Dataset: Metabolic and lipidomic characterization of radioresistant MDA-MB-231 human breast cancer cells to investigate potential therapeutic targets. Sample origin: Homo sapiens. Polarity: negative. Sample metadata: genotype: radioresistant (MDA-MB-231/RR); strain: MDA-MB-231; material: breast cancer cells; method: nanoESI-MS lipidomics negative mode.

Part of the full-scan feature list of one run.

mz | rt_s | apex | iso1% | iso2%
807.7 | 37 | 7.2e3 | - | -
887.7 | 37 | 5.3e3 | - | -
549.6 | 37 | 4.1e3 | - | -
806.3 | 37 | 3.6e3 | - | -
816.3 | 37 | 3.3e3 | - | -
1063.8 | 37 | 3.2e3 | - | -
776.5 | 37 | 3.2e3 | - | -
774.6 | 37 | 3.1e3 | - | -
746.6 | 37 | 2.9e3 | - | -
606.6 | 38 | 7.1e3 | - | -
587.8 | 38 | 5.8e3 | - | -
511.1 | 38 | 5.4e3 | - | -
616.4 | 38 | 4.8e3 | - | -
617.1 | 38 | 4.2e3 | - | -
634.2 | 38 | 3.8e3 | - | -
548.2 | 38 | 3.4e3 | - | -
745.7 | 38 | 3.1e3 | - | -
582.3 | 38 | 6.6e3 | - | -
611.8 | 38 | 6.3e3 | - | -
614.1 | 38 | 5.5e3 | - | -
835.6 | 38 | 4.3e3 | - | -
748.0 | 38 | 4.2e3 | - | -
579.9 | 38 | 4.1e3 | - | -
818.7 | 38 | 4.0e3 | - | -
591.1 | 38 | 3.8e3 | - | -
718.2 | 38 | 3.2e3 | - | -
834.4 | 38 | 3.1e3 | - | -
632.1 | 38 | 5.1e3 | - | -
719.6 | 38 | 4.8e3 | - | -
593.1 | 38 | 4.3e3 | - | -
1067.5 | 38 | 3.7e3 | - | -
1042.5 | 38 | 3.3e3 | - | -
812.4 | 38 | 3.0e3 | - | -
744.7 | 38 | 2.9e3 | - | -
596.2 | 38 | 7.0e3 | - | -
761.3 | 38 | 6.3e3 | 45 | 27
576.0 | 38 | 5.1e3 | - | -
551.9 | 38 | 4.1e3 | - | -
888.5 | 38 | 3.2e3 | 65 | -
654.5 | 38 | 3.0e3 | 65 | -
